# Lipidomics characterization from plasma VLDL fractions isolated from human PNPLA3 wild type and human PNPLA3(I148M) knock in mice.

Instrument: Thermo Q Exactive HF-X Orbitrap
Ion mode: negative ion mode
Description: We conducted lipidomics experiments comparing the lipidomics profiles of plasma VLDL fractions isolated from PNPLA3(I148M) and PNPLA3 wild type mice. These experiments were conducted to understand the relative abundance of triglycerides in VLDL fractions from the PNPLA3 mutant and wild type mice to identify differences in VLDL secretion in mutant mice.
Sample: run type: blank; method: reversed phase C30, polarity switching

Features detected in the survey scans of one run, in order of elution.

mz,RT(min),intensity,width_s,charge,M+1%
256.955,8.49,9.4e4,21,-,-
490.858,8.51,9.6e4,6,-,-
1433.960,8.51,7.7e4,11,-,-
920.951,8.54,8.6e4,8,-,-
259.936,8.54,8.5e4,23,-,-
688.787,8.54,7.2e4,8,-,-
249.010,8.55,2.2e5,10,-,-
224.878,8.55,1.4e5,63,-,-
225.897,8.57,1.9e5,11,-,-
494.853,8.57,1.0e5,13,-,-
235.919,8.57,8.4e4,12,-,-
346.860,8.57,7.4e4,16,-,-
248.775,8.58,8.4e4,7,-,-
256.955,8.60,8.4e4,10,-,-
215.128,8.61,7.6e4,7,-,-
249.023,8.64,1.5e5,58,-,-
353.955,8.64,8.7e4,29,-,-
1933.926,8.66,8.6e4,7,-,-
229.008,8.66,7.4e4,19,-,-
230.956,8.67,8.2e4,7,-,-
466.945,8.67,7.1e4,13,-,-
1965.924,8.68,1.1e5,23,-,-
248.827,8.70,1.3e5,23,-,-
249.964,8.71,9.7e4,7,-,-
1734.948,8.71,8.3e4,13,-,-
244.114,8.73,1.0e5,34,-,-
248.506,8.73,8.6e4,7,-,-
1266.983,8.73,8.1e4,45,-,-
249.439,8.73,7.7e4,13,-,-
249.220,8.74,1.6e5,31,-,-
304.914,8.74,9.9e4,20,-,-
248.831,8.76,1.1e5,19,-,-
208.073,8.76,8.6e4,88,-,-
658.820,8.76,8.3e4,11,-,-
668.842,8.76,8.2e4,14,-,-
401.088,8.77,1.1e5,15,-,-
262.990,8.79,7.1e4,25,-,-
359.108,8.80,8.5e4,10,-,-
642.807,8.80,8.1e4,14,-,-
638.813,8.82,7.8e4,6,-,-
492.856,8.82,7.5e4,14,-,-
201.099,8.83,9.6e4,48,-,-
415.925,8.83,7.9e4,23,-,-
267.068,8.83,7.3e4,17,-,-
250.160,8.85,9.3e4,19,-,-
500.907,8.86,9.6e4,47,-,-
250.981,8.88,9.7e4,38,-,-
294.954,8.88,9.0e4,6,-,-
393.944,8.88,7.9e4,11,-,-
210.884,8.89,9.0e4,23,-,-
534.931,8.89,8.0e4,4,-,-
249.120,8.91,1.0e5,13,-,-
221.082,8.97,7.5e4,10,-,-
396.892,8.99,9.4e4,27,-,-
294.954,9.01,1.2e5,16,-,-
550.945,9.04,1.1e5,73,-,-
249.117,9.04,1.1e5,30,-,-
224.874,9.05,1.2e5,4,-,-
222.878,9.05,1.1e5,11,-,-
346.997,9.05,7.6e4,9,-,-
212.965,9.07,1.0e5,36,-,-
511.474,9.07,7.3e4,28,-,-
335.052,9.08,9.3e4,13,-,-
372.114,9.08,7.3e4,4,-,-
621.866,9.08,7.2e4,7,-,-
1734.941,9.10,8.2e4,4,-,-
243.061,9.10,7.8e4,17,-,-
262.990,9.11,8.0e4,5,-,-
301.525,9.11,7.8e4,17,-,-
249.213,9.13,1.6e5,9,-,-
249.964,9.13,1.1e5,17,-,-
248.831,9.13,1.0e5,8,-,-
203.060,9.13,8.9e4,7,-,-
249.010,9.14,2.0e5,13,-,-
550.881,9.14,1.2e5,77,-,-
249.175,9.14,1.1e5,7,-,-
582.909,9.14,9.2e4,27,-,-
642.807,9.14,8.7e4,6,-,-
209.046,9.14,8.3e4,12,-,-
248.775,9.16,1.5e5,22,-,-
401.088,9.16,1.1e5,19,-,-
588.835,9.16,7.5e4,8,-,-
756.945,9.17,8.0e4,11,-,-
353.955,9.20,1.3e5,22,-,-
688.958,9.20,9.8e4,7,-,-
210.884,9.20,9.3e4,7,-,-
658.820,9.20,9.1e4,7,-,-
249.040,9.23,2.0e5,6,-,-
458.894,9.23,1.0e5,55,-,-
282.943,9.24,1.3e5,80,-,-
743.595,9.27,7.5e4,12,-,-
542.854,9.27,7.5e4,17,-,-
586.838,9.29,8.8e4,8,-,-
248.937,9.30,2.2e5,30,-,-
248.828,9.30,1.2e5,23,-,-
1433.963,9.30,1.1e5,17,-,-
552.943,9.30,1.0e5,22,-,-
201.099,9.30,1.0e5,41,-,-
335.051,9.30,9.1e4,11,-,-
212.988,9.30,8.0e4,4,-,-
222.878,9.33,1.3e5,4,-,-
372.114,9.33,9.8e4,34,-,-
335.992,9.35,8.6e4,12,-,-
249.964,9.36,9.8e4,15,-,-
1734.945,9.36,8.6e4,11,-,-
249.439,9.38,8.6e4,7,-,-
1533.953,9.39,1.5e5,47,-,-
384.948,9.39,1.2e5,140,-,-
346.997,9.41,7.7e4,16,-,-
343.124,9.41,7.5e4,13,-,-
658.820,9.41,7.2e4,4,-,-
642.807,9.42,1.1e5,21,-,-
267.068,9.42,1.1e5,9,-,-
793.630,9.42,9.5e4,4,-,-
1634.948,9.42,8.2e4,11,-,-
1567.964,9.42,7.6e4,8,-,-
249.014,9.44,1.0e5,8,-,-
249.175,9.44,9.1e4,11,-,-
616.870,9.44,8.0e4,18,-,-
492.856,9.44,7.9e4,26,-,-
644.961,9.44,7.2e4,14,-,-
244.114,9.44,7.1e4,7,-,-
688.958,9.45,9.7e4,11,-,-
229.050,9.45,9.2e4,9,-,-
242.177,9.47,1.2e5,11,-,-
249.964,9.47,8.6e4,4,-,-
486.952,9.47,7.9e4,10,-,-
456.898,9.47,7.2e4,16,-,-
304.914,9.48,1.2e5,19,-,-
203.060,9.48,9.0e4,48,-,-
362.876,9.48,8.2e4,7,-,-
249.116,9.50,1.3e5,15,-,-
243.060,9.51,1.0e5,27,-,-
248.775,9.52,1.3e5,12,-,-
359.108,9.52,1.0e5,37,-,-
1866.938,9.54,1.7e5,18,-,-
1965.926,9.54,1.5e5,28,-,-
762.602,9.54,1.0e5,24,-,-
466.945,9.54,7.5e4,18,-,-
362.942,9.54,7.3e4,8,-,-
249.963,9.55,1.0e5,7,-,-
248.828,9.57,1.2e5,18,-,-
658.820,9.57,8.5e4,35,-,-
230.041,9.57,7.1e4,5,-,-
285.910,9.58,8.1e4,9,-,-
453.432,9.58,7.9e4,5,-,-
274.914,9.58,7.8e4,6,-,-
249.220,9.60,1.6e5,29,-,-
552.943,9.60,8.7e4,31,-,-
439.416,9.60,8.4e4,35,-,-
688.785,9.60,7.6e4,8,-,-
237.076,9.60,7.2e4,5,-,-
249.023,9.61,1.7e5,28,-,-
256.956,9.61,8.7e4,12,-,-
500.906,9.64,1.0e5,31,-,-
582.909,9.66,9.4e4,10,-,-
250.981,9.66,7.2e4,9,-,-
325.184,9.67,1.3e5,204,-,-
311.169,9.67,1.2e5,81,-,-
262.990,9.67,7.1e4,6,-,-
249.964,9.69,1.1e5,21,-,-
267.068,9.69,8.2e4,18,-,-
244.114,9.72,1.0e5,15,-,-
762.603,9.72,9.7e4,19,-,-
248.831,9.73,1.1e5,17,-,-
249.439,9.73,8.0e4,12,-,-
582.882,9.75,8.9e4,16,-,-
453.432,9.75,7.5e4,11,-,-
224.879,9.76,1.1e5,12,-,-
236.930,9.76,8.5e4,12,-,-
280.090,9.76,7.3e4,17,-,-
582.909,9.78,1.1e5,42,-,-
253.145,9.79,7.4e4,9,-,-
511.474,9.81,9.7e4,22,-,-
514.894,9.82,1.3e5,54,-,-
688.958,9.82,7.1e4,23,-,-
534.931,9.83,1.0e5,27,-,-
249.117,9.85,1.1e5,25,-,-
242.177,9.89,1.2e5,16,-,-
446.906,9.91,1.6e5,86,-,-
770.960,9.91,8.6e4,10,-,-
1266.986,9.92,9.7e4,29,-,-
550.881,9.94,9.5e4,17,-,-
472.936,9.95,1.0e5,23,-,-
267.068,9.95,7.7e4,6,-,-
299.098,9.97,9.9e4,11,-,-
248.775,9.98,1.5e5,16,-,-
249.964,9.98,1.2e5,7,-,-
249.175,9.98,1.1e5,12,-,-
250.981,9.98,1.0e5,16,-,-
920.952,10.00,7.3e4,20,-,-
439.416,10.01,8.4e4,13,-,-
482.958,10.01,7.3e4,8,-,-
481.463,10.04,8.9e4,14,-,-
610.843,10.04,8.5e4,22,-,-
249.015,10.06,1.5e5,7,-,-
642.808,10.06,8.1e4,42,-,-
346.997,10.06,7.7e4,19,-,-
500.907,10.06,7.4e4,6,-,-
348.859,10.07,2.2e5,5,-,-
